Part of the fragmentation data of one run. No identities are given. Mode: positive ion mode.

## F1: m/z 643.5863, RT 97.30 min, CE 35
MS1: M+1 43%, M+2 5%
331.3951 (5) 371.3455 (5) 415.2507 (7) 459.2317 (100) 598.9241 (5) 625.6595 (5) 626.8981 (47)

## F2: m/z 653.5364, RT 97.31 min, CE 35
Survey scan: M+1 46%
323.3443 (5) 383.3306 (4) 387.0260 (7) 401.3627 (7) 403.3545 (10) 406.9160 (5) 443.4150 (8) 635.6725 (100) 636.7840 (62)

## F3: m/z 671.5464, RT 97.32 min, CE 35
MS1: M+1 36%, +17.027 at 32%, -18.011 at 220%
265.2127 (14) 312.2836 (6) 340.3705 (15) 341.4088 (13) 417.3582 (5) 419.3098 (10) 525.3975 (8) 571.6833 (5) 624.5080 (7) 625.8522 (19) 635.8309 (5) 652.8509 (31) 653.5455 (100) 654.5860 (5)

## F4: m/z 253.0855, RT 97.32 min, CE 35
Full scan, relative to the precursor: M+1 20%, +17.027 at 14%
95.0151 (10) 96.9851 (9) 128.9481 (13) 151.0437 (100) 167.0244 (7) 174.8834 (7) 193.0722 (7) 195.1434 (6) 197.0990 (8) 212.0856 (7) 217.1713 (13) 225.2315 (29) 235.1678 (73) 238.1499 (18)

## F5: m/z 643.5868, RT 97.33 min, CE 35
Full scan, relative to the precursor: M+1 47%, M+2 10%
221.1366 (14) 253.0779 (10) 268.1216 (10) 314.9285 (11) 391.2966 (16) 392.3192 (26) 409.1191 (14) 597.3193 (27) 599.2230 (15) 607.0884 (9) 608.0284 (10) 624.8199 (50) 625.6209 (100) 626.5974 (21)

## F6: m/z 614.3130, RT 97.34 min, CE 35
265.1902 (17) 282.2874 (13) 283.2866 (20) 415.3292 (90) 539.3936 (16) 547.3655 (15) 553.4081 (14) 567.5721 (49) 570.4981 (26) 578.2687 (19) 579.2708 (14) 595.5547 (74) 596.7142 (88) 597.4197 (100)

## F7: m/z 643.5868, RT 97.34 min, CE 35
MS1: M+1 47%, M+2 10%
371.3368 (7) 459.2819 (100) 625.6401 (5) 626.3976 (25) 627.5038 (23)

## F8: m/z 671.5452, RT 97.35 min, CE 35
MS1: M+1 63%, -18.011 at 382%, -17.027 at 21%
265.2450 (13) 328.7371 (7) 340.4187 (16) 341.4180 (5) 419.2593 (23) 567.7293 (5) 597.4025 (7) 600.1370 (5) 606.3213 (6) 625.5952 (13) 626.9466 (5) 652.9952 (31) 653.6024 (100) 655.2596 (5)

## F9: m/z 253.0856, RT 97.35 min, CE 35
123.1086 (5) 128.9562 (10) 151.0264 (100) 193.2213 (6) 195.1387 (9) 197.0357 (6) 207.0596 (8) 211.0192 (7) 217.1526 (5) 225.2143 (34) 235.2212 (31) 238.2289 (17)

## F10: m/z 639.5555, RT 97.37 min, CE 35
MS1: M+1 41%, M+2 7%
219.0279 (9) 369.2880 (18) 387.3061 (43) 388.4579 (18) 389.3428 (100) 390.4052 (26) 406.2310 (14) 407.0513 (71) 408.0515 (10) 594.6167 (8) 611.6754 (14) 612.5803 (10) 621.6234 (59) 622.5179 (44)

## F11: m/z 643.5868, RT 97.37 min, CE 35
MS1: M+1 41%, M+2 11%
459.3348 (100) 523.3366 (6) 597.9008 (9) 599.0792 (5) 626.1157 (26) 626.7221 (12) 627.4073 (30)

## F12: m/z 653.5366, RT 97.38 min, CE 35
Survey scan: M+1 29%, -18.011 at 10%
265.3316 (8) 323.3945 (8) 383.3193 (6) 387.2538 (7) 401.3393 (8) 403.3972 (12) 404.4905 (5) 443.4493 (6) 599.6419 (6) 635.6972 (100) 636.6295 (60) 637.6054 (5)

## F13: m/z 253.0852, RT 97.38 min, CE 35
129.0447 (13) 151.0310 (100) 151.9872 (14) 167.1261 (10) 177.0016 (10) 193.0517 (8) 195.0732 (12) 197.1147 (14) 211.1379 (7) 211.9953 (17) 217.2037 (8) 225.0149 (26) 235.1613 (46) 238.1575 (16)

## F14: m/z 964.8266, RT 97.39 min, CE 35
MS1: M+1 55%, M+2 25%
461.2917 (13) 603.3818 (17) 625.8491 (16) 683.6223 (32) 684.8476 (12) 697.5088 (100) 698.7797 (30) 701.6288 (14) 711.4763 (19) 902.5383 (14) 946.9167 (28) 947.6746 (57) 948.7986 (18) 949.8504 (99)

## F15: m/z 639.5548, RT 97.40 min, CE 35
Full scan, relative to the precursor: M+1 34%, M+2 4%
205.0775 (13) 369.3247 (9) 371.3937 (22) 387.3268 (45) 388.3309 (12) 389.3490 (100) 390.3397 (23) 404.9208 (10) 406.1945 (9) 406.9495 (65) 408.0608 (18) 611.6453 (16) 621.6128 (59) 622.5175 (48)

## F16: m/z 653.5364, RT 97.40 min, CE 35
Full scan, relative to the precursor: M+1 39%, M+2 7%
265.1924 (6) 323.1600 (5) 387.2102 (5) 401.4011 (5) 403.3894 (13) 443.3672 (4) 599.6329 (8) 635.1122 (33) 635.7507 (100)

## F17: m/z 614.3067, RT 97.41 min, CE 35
308.7665 (17) 315.0639 (14) 353.1694 (20) 361.7556 (11) 415.1346 (87) 509.5526 (14) 526.3842 (11) 545.7874 (12) 553.2635 (14) 567.5856 (36) 577.7487 (18) 595.5233 (83) 596.7750 (98) 597.4750 (100)

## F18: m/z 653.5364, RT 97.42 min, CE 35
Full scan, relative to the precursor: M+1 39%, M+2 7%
265.3064 (10) 324.3668 (6) 383.4720 (4) 387.1849 (6) 389.3055 (4) 401.4285 (5) 403.3812 (9) 599.6410 (4) 635.6129 (100) 636.6371 (52)

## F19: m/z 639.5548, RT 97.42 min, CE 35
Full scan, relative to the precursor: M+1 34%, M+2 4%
282.2378 (27) 371.2217 (14) 387.1646 (27) 388.2259 (37) 389.3263 (74) 390.3264 (82) 391.3627 (22) 406.8846 (37) 407.8174 (70) 409.1052 (13) 594.8107 (20) 612.6927 (31) 622.6080 (100) 623.4988 (62)

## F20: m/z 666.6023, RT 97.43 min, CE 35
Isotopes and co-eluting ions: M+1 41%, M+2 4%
311.3124 (14) 389.4609 (24) 406.9971 (18) 417.4969 (14) 421.4119 (8) 434.8567 (11) 439.4220 (18) 493.6978 (8) 589.0876 (9) 607.3456 (18) 611.5162 (14) 621.3871 (7) 648.8713 (67) 649.7154 (100)

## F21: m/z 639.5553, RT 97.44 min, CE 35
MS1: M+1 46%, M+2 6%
205.0318 (9) 219.1889 (8) 369.3411 (16) 371.3510 (17) 387.2620 (49) 388.2708 (16) 389.3339 (100) 390.3063 (25) 406.8789 (77) 408.0587 (11) 594.7314 (7) 611.7002 (20) 621.5732 (74) 622.7084 (47)

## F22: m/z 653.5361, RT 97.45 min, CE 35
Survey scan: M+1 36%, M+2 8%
387.2924 (5) 403.3479 (9) 443.3424 (4) 599.6190 (5) 635.5539 (100)

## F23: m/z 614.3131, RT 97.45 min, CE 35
353.3215 (9) 415.2598 (46) 495.9671 (8) 518.7250 (6) 539.3335 (8) 553.4717 (16) 567.5939 (31) 568.3940 (14) 577.5933 (7) 578.4499 (9) 585.8596 (10) 595.5550 (55) 596.5532 (58) 597.4405 (100)

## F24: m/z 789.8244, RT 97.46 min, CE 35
255.0213 (33) 399.1787 (19) 451.3846 (22) 462.9034 (29) 520.5573 (21) 677.5511 (19) 722.5173 (21) 729.8303 (25) 743.4988 (39) 745.5972 (35) 753.9664 (34) 754.6833 (19) 771.7661 (100) 775.8528 (19)

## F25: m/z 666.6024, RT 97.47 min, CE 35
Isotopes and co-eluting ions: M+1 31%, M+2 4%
255.0659 (9) 414.6899 (8) 415.3600 (23) 439.5279 (24) 471.4593 (7) 476.5109 (8) 519.4719 (10) 611.2592 (10) 621.4171 (17) 631.4412 (10) 635.4065 (10) 649.1867 (100) 649.8892 (66) 650.7773 (16)

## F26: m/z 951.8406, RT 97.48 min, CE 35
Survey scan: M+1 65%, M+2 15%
431.3392 (11) 683.4571 (6) 697.6542 (39) 701.4329 (4) 933.3982 (7) 935.2325 (22) 935.8677 (100)

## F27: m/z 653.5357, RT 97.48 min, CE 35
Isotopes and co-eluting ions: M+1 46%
265.2709 (6) 401.4737 (4) 403.2907 (13) 443.4944 (5) 599.7109 (5) 634.9005 (12) 635.6248 (100)

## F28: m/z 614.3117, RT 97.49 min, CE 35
225.1316 (9) 286.9300 (7) 309.2585 (7) 415.3170 (42) 442.5311 (8) 509.3854 (11) 529.3680 (7) 553.5787 (18) 564.5731 (7) 567.4950 (25) 568.6315 (11) 595.4172 (49) 596.4909 (82) 597.5024 (100)

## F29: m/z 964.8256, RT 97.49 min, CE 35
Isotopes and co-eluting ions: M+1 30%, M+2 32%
431.1033 (20) 625.8334 (10) 636.7520 (8) 683.6540 (22) 695.7858 (8) 697.5493 (100) 698.7087 (30) 712.9422 (10) 903.7591 (8) 947.2586 (12) 947.9521 (57) 948.9072 (24) 949.8672 (81) 950.9910 (35)

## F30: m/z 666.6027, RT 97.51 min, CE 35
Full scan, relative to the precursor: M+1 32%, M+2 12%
296.2782 (8) 309.2211 (9) 313.1041 (16) 377.0864 (8) 465.5045 (8) 564.9869 (12) 580.5403 (8) 610.3262 (10) 620.6027 (16) 621.3715 (8) 630.3130 (8) 647.6420 (46) 648.6542 (100) 649.7430 (30)

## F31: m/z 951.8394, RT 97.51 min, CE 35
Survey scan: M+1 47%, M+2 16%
431.3092 (15) 697.6021 (38) 933.2631 (7) 935.2668 (32) 935.8942 (100)

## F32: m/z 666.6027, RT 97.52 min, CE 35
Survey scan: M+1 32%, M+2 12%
311.2106 (27) 323.1717 (11) 401.1070 (10) 415.3306 (15) 417.4313 (11) 434.8765 (15) 435.4799 (24) 439.3408 (27) 477.5048 (11) 621.2358 (18) 625.4088 (14) 646.8846 (11) 648.9797 (68) 649.7457 (100)

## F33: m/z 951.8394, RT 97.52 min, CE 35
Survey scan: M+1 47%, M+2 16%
431.2060 (16) 433.1989 (6) 683.5490 (8) 697.5974 (39) 698.7068 (12) 701.5829 (8) 935.2592 (14) 935.8841 (100) 937.0392 (35)

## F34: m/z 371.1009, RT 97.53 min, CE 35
132.9986 (8) 177.0549 (7) 327.1365 (4) 328.1508 (5) 352.3003 (49) 353.3532 (19) 355.1365 (100)

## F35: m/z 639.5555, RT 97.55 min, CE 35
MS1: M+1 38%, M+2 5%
205.1128 (11) 218.9536 (5) 303.2468 (5) 369.2532 (7) 371.2810 (20) 387.2305 (46) 389.2719 (100) 406.9094 (72) 593.3895 (4) 611.6225 (27) 620.8467 (23) 621.5818 (77) 622.4404 (7)

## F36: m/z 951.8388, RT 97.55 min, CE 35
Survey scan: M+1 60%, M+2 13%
431.2526 (17) 449.2159 (5) 683.4208 (8) 697.6107 (32) 701.4171 (7) 935.3417 (33) 935.9961 (100)

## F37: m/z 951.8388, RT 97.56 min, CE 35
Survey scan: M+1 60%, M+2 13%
431.2682 (11) 683.4449 (5) 697.6129 (35) 698.7028 (10) 701.4797 (7) 935.8313 (100) 936.9156 (34)

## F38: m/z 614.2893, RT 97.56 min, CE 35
415.3105 (44) 520.9014 (7) 553.4634 (7) 558.9990 (7) 567.6359 (30) 568.7248 (20) 569.5878 (8) 572.8626 (12) 578.8045 (11) 579.5412 (10) 583.1497 (7) 595.6176 (58) 596.5613 (47) 597.3321 (100)

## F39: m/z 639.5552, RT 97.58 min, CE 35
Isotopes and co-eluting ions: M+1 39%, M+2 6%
204.9717 (14) 219.1053 (10) 369.3351 (15) 371.4145 (11) 387.1665 (45) 388.8723 (25) 389.4776 (100) 406.3106 (17) 406.9763 (63) 429.6532 (6) 611.5798 (19) 620.9989 (43) 621.6380 (78) 622.5001 (9)

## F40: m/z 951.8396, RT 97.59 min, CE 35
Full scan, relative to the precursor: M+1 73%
431.2359 (10) 697.6719 (32) 698.7537 (9) 701.5092 (10) 935.8118 (100) 936.9929 (32)

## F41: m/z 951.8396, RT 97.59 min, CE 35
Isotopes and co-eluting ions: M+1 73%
431.1169 (10) 432.3853 (6) 684.5410 (5) 697.6384 (12) 698.6991 (25) 702.5175 (7) 936.8772 (100) 937.9648 (27)

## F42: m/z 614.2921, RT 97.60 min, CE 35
283.0792 (15) 283.9548 (11) 307.1979 (13) 309.1866 (15) 415.2673 (75) 553.5284 (13) 567.7485 (55) 568.6765 (13) 569.5165 (10) 577.6675 (10) 579.4482 (15) 595.5040 (97) 596.4177 (61) 597.4131 (100)

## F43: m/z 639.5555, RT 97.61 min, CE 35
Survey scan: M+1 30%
205.1127 (10) 233.0024 (4) 255.0667 (5) 313.2935 (4) 369.3455 (15) 371.3596 (14) 387.1924 (34) 389.2606 (100) 405.7929 (6) 406.8475 (69) 430.0934 (8) 611.7352 (20) 620.8016 (25) 621.6100 (80)

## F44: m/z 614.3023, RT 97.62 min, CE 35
221.0320 (12) 309.1255 (14) 415.3665 (74) 525.5112 (11) 537.3788 (11) 553.5165 (15) 567.5170 (23) 568.4557 (15) 569.6004 (13) 583.1099 (12) 586.3963 (12) 595.5201 (48) 596.5566 (71) 597.4907 (100)

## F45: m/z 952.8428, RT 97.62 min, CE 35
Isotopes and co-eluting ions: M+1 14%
431.1520 (7) 432.3193 (5) 697.6448 (8) 698.6877 (30) 699.6216 (6) 701.3865 (4) 702.4583 (6) 936.1538 (10) 936.8270 (100) 937.9026 (29)

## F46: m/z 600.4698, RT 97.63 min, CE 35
220.9497 (5) 415.3404 (100) 554.1599 (6) 581.6005 (10) 582.5139 (19) 583.4174 (26)

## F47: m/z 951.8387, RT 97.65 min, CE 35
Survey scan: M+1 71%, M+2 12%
431.1104 (7) 432.2457 (7) 684.3841 (5) 697.5906 (11) 698.6963 (28) 699.8542 (4) 702.5701 (6) 936.2881 (15) 936.9692 (100) 938.0132 (18)

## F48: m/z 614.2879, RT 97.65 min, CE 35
264.9654 (10) 277.2689 (7) 308.9818 (9) 315.2549 (6) 415.3099 (37) 537.4229 (12) 553.5667 (8) 567.7583 (20) 568.6462 (8) 578.4202 (10) 582.9499 (7) 595.5027 (37) 596.4915 (43) 597.3842 (100)

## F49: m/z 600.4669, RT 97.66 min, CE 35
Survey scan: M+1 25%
415.3130 (100) 554.2776 (4) 581.5756 (8) 582.4386 (18) 583.2142 (21)

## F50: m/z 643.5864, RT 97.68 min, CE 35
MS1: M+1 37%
389.3252 (17) 391.3173 (17) 392.2944 (29) 408.0293 (14) 409.1682 (15) 411.2095 (11) 583.5229 (13) 585.1606 (14) 596.9987 (47) 607.3793 (20) 622.3855 (17) 624.7487 (64) 625.6245 (100) 626.6274 (12)

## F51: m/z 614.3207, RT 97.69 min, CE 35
308.8954 (7) 315.0953 (6) 415.2316 (59) 509.4943 (9) 565.2270 (7) 567.6465 (15) 568.7105 (12) 570.5941 (7) 572.5303 (16) 577.4833 (6) 579.2833 (7) 595.6204 (38) 596.3650 (50) 597.4818 (100)

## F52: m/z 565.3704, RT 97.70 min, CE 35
237.2508 (6) 253.0833 (100) 254.2206 (13) 281.3447 (82) 282.3241 (24) 298.7198 (6) 299.3500 (13) 309.3804 (100) 310.3687 (26) 505.5292 (6) 529.4129 (12) 546.6135 (30) 547.5264 (88) 548.4496 (18)

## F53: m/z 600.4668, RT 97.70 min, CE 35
415.2506 (100) 554.1380 (5) 581.4886 (8) 582.6044 (20) 583.4390 (13)

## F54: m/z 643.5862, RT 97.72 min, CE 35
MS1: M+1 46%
335.2082 (24) 390.3160 (20) 391.1500 (22) 392.2814 (20) 409.4725 (22) 411.2548 (17) 433.0259 (30) 528.2511 (18) 567.5916 (25) 583.4213 (19) 597.2305 (49) 624.7678 (74) 625.5126 (100) 626.3148 (46)

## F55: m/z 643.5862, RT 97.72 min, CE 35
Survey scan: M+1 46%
309.1707 (11) 389.4698 (13) 415.4830 (8) 435.1745 (10) 459.3235 (100) 585.4919 (8) 595.0861 (9) 600.1588 (13) 608.3967 (20) 609.4394 (16) 621.2790 (9) 625.6732 (33) 626.4869 (93) 627.3438 (56)

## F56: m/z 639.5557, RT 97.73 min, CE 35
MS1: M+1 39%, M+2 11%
282.1962 (23) 283.2490 (16) 387.1622 (35) 388.2509 (54) 389.3862 (100) 390.3813 (81) 391.3412 (35) 406.3169 (22) 407.0453 (45) 407.9983 (73) 594.7989 (21) 612.6266 (31) 622.5229 (87) 623.4628 (65)

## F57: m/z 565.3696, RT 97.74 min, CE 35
253.0611 (100) 254.2079 (12) 309.3804 (96) 327.3885 (16) 465.0002 (5) 487.2262 (4) 505.4581 (13) 519.1996 (6) 521.3418 (6) 529.5049 (6) 546.7614 (30) 547.5112 (74) 548.4691 (24)

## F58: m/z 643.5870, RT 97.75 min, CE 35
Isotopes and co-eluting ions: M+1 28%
287.0700 (9) 335.2455 (13) 389.2896 (28) 390.3290 (19) 391.3679 (10) 392.3169 (17) 408.3837 (21) 468.6884 (10) 511.4346 (9) 555.6138 (10) 597.4890 (51) 624.8325 (77) 625.6115 (100) 626.4844 (26)

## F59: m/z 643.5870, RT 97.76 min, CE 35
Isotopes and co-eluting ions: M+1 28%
373.2436 (13) 392.7166 (14) 447.4966 (15) 459.3794 (100) 557.2915 (10) 595.2730 (14) 598.0941 (17) 608.6093 (22) 609.4824 (16) 623.2203 (15) 625.6956 (56) 626.4698 (37) 627.0850 (44) 627.6968 (33)

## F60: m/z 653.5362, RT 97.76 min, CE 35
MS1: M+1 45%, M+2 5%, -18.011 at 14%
323.3529 (6) 324.3479 (5) 387.1101 (7) 403.3756 (12) 599.7884 (5) 635.6404 (100) 636.6920 (53)

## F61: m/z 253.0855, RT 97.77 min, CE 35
129.0715 (10) 151.0411 (100) 152.0564 (12) 177.0376 (10) 195.0679 (14) 197.1179 (15) 211.1635 (18) 212.0026 (11) 216.9565 (12) 225.1718 (37) 232.0652 (9) 235.2731 (58) 238.1723 (15) 239.1724 (14)

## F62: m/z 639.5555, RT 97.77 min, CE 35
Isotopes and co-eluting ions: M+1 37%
283.2563 (18) 387.3505 (28) 388.2863 (40) 389.3311 (64) 390.3174 (77) 391.2592 (23) 407.1510 (41) 408.0200 (51) 409.1185 (17) 594.7874 (26) 595.7867 (15) 612.6360 (16) 622.6096 (100) 623.6129 (55)

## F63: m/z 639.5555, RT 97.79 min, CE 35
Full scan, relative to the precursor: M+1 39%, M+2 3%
205.1855 (10) 369.3668 (16) 370.6619 (8) 371.3812 (14) 387.2206 (48) 388.2740 (14) 389.2896 (100) 390.4058 (27) 404.8082 (8) 406.8259 (75) 407.9157 (11) 611.6144 (19) 621.5630 (68) 622.6720 (42)

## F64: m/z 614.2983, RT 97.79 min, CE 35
176.8524 (14) 221.1975 (13) 309.1872 (13) 415.3466 (91) 439.1058 (14) 519.5904 (10) 567.6177 (17) 568.4584 (27) 571.6168 (11) 572.7510 (12) 576.8576 (10) 595.5512 (57) 596.4158 (77) 597.3120 (100)

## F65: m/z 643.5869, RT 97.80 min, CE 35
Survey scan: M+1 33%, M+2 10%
221.0156 (12) 371.4177 (11) 381.3149 (13) 389.3458 (17) 411.3090 (19) 427.3460 (11) 459.4480 (85) 565.3925 (12) 586.7801 (14) 591.3420 (20) 601.6829 (11) 625.8458 (67) 626.7197 (100) 627.5947 (22)

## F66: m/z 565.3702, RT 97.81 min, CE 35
236.9382 (6) 253.1065 (100) 254.1284 (15) 298.7842 (8) 327.3937 (21) 505.5300 (4) 529.5306 (5) 546.5842 (26) 547.5583 (79) 548.5864 (12)

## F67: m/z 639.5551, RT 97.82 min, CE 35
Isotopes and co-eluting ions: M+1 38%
205.0807 (13) 219.0579 (7) 369.2160 (11) 371.3234 (11) 387.1917 (52) 388.2422 (11) 389.3425 (100) 390.3636 (21) 406.9617 (75) 407.9600 (13) 594.8286 (7) 611.5963 (18) 621.5831 (61) 622.6954 (41)

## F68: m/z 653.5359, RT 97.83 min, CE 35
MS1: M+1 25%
387.2871 (5) 403.3099 (13) 599.6468 (5) 634.9254 (16) 635.6636 (100)

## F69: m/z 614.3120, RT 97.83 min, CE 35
350.2168 (11) 415.2920 (77) 483.0701 (9) 547.4092 (9) 554.7468 (12) 564.6589 (10) 567.6550 (19) 568.4162 (11) 577.7099 (17) 578.4819 (18) 582.5980 (9) 595.4897 (66) 596.4769 (100) 597.3996 (89)

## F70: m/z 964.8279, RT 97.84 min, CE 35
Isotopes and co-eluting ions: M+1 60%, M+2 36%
525.7689 (8) 657.5099 (8) 683.4922 (17) 695.4097 (7) 696.0954 (6) 697.7182 (51) 699.8813 (7) 737.5284 (8) 861.3084 (6) 919.1135 (8) 946.7189 (8) 947.3690 (19) 948.0112 (35) 949.8221 (100)

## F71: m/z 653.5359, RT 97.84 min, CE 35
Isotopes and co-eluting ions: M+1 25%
323.2591 (4) 383.3463 (4) 403.4160 (8) 443.3860 (5) 635.6396 (100) 636.6852 (59)

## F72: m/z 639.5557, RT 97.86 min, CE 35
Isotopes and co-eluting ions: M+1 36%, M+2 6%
205.1040 (10) 369.3148 (17) 371.3572 (12) 387.2177 (42) 388.4256 (20) 389.3506 (100) 390.3616 (15) 406.3315 (20) 407.0238 (68) 407.9950 (12) 430.1318 (7) 611.7413 (11) 621.6253 (56) 622.6958 (30)

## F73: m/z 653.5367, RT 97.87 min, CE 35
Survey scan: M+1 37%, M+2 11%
401.2866 (4) 403.3467 (10) 599.6262 (6) 634.8602 (10) 635.6417 (100)

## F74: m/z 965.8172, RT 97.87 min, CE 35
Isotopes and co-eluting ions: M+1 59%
695.7713 (11) 697.7083 (72) 698.8139 (13) 699.5594 (13) 701.6276 (21) 711.8205 (15) 723.4767 (10) 763.8704 (10) 816.3948 (12) 919.7750 (17) 932.0789 (14) 946.7360 (16) 947.8330 (68) 949.7979 (100)

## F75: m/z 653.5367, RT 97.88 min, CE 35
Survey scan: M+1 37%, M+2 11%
265.3219 (4) 323.2980 (4) 383.4537 (6) 387.1888 (7) 389.3038 (5) 401.2717 (8) 403.3604 (11) 443.4245 (5) 599.6736 (5) 635.6487 (100) 636.6371 (64)

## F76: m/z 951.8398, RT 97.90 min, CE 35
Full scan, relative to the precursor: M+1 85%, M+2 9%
431.3446 (9) 683.4994 (4) 697.0113 (5) 697.7140 (27) 701.5456 (4) 933.6062 (4) 935.8291 (100)

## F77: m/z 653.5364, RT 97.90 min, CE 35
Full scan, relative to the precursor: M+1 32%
323.3305 (5) 387.2521 (5) 403.3771 (10) 599.6460 (4) 634.9555 (18) 635.6437 (100)

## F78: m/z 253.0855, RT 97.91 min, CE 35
129.0079 (9) 151.0156 (100) 152.0921 (7) 169.1732 (8) 182.8088 (4) 195.1818 (9) 197.2297 (7) 207.0358 (5) 211.1683 (7) 225.2130 (16) 235.1365 (31) 237.9727 (17)

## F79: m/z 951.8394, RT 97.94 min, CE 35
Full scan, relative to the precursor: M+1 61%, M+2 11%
431.2446 (19) 683.2582 (4) 697.6061 (50) 701.3552 (5) 932.7407 (4) 933.8083 (6) 935.1523 (17) 935.8500 (100)

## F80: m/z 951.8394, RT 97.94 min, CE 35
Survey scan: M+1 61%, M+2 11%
431.2097 (14) 697.5799 (36) 698.6777 (7) 701.4239 (7) 935.8342 (100) 936.8340 (29)

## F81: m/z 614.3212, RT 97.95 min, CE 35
308.7972 (11) 371.2627 (9) 415.2770 (59) 539.3854 (8) 553.4909 (10) 567.6812 (26) 568.7816 (9) 570.5511 (11) 572.7296 (8) 578.4882 (8) 582.5717 (11) 595.4979 (38) 596.4017 (38) 597.4217 (100)

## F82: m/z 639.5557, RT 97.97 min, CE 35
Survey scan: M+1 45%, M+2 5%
186.9753 (4) 204.9858 (6) 219.1739 (7) 232.9466 (5) 369.3604 (13) 371.3342 (19) 387.3190 (32) 389.2624 (100) 406.8597 (55) 611.6089 (25) 620.7654 (25) 621.5851 (74) 622.3868 (7)

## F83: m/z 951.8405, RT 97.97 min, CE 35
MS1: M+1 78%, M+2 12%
431.2996 (16) 683.5145 (6) 697.6094 (37) 701.3863 (6) 935.3340 (28) 936.0268 (100)

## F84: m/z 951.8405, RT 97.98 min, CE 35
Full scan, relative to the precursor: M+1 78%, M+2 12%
431.2548 (11) 683.3691 (8) 697.6315 (35) 698.6151 (8) 701.4879 (10) 935.8382 (100) 936.8948 (33)

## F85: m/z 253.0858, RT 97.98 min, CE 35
95.0886 (4) 129.0450 (7) 150.9499 (100) 152.0629 (9) 155.1228 (4) 167.0172 (7) 169.0941 (4) 195.0683 (6) 211.1747 (5) 212.0279 (6) 217.1333 (8) 225.1351 (21) 235.1727 (40) 238.1896 (13)

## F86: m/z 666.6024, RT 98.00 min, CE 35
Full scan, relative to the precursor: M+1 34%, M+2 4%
271.7079 (7) 310.2809 (7) 336.3330 (6) 337.3190 (8) 353.2059 (7) 398.9897 (10) 521.5915 (8) 592.7354 (16) 620.4701 (6) 622.4269 (9) 630.6738 (15) 635.2029 (7) 648.5447 (100) 649.5605 (18)

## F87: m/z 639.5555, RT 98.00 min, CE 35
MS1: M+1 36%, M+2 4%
191.0483 (5) 205.0435 (10) 219.0325 (6) 369.3455 (14) 371.3647 (13) 387.2542 (42) 388.7346 (13) 389.3886 (98) 406.9579 (80) 579.1380 (6) 611.5704 (23) 620.8713 (22) 621.5781 (100) 622.4235 (10)

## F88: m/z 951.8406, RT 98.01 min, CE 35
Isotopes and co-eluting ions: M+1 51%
431.1509 (11) 683.2789 (6) 697.5995 (37) 698.7056 (8) 701.4845 (11) 935.2073 (7) 935.8980 (100) 936.8648 (30)

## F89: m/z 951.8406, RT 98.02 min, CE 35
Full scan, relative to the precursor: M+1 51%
431.1257 (5) 432.2631 (5) 697.6749 (8) 698.7361 (25) 699.6865 (5) 702.5065 (9) 936.8466 (100) 937.9498 (22)

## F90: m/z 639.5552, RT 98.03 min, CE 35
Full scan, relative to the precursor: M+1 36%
205.1241 (11) 313.3703 (5) 345.1132 (5) 369.2726 (14) 371.2230 (18) 387.1727 (44) 389.3677 (100) 404.7456 (6) 406.3478 (20) 407.0999 (50) 611.4729 (22) 620.8698 (23) 621.5533 (90) 622.4329 (10)

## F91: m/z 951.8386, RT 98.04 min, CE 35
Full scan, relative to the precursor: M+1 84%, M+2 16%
448.7565 (6) 697.7571 (12) 698.6346 (31) 699.6500 (8) 701.2262 (5) 702.6265 (4) 934.9541 (8) 936.2239 (14) 936.9007 (100) 937.8635 (31)

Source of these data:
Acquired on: LTQ-FT (Thermo Fisher Scientific)
Sample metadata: a blank or control run
Data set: LC-MS analysis of parsley
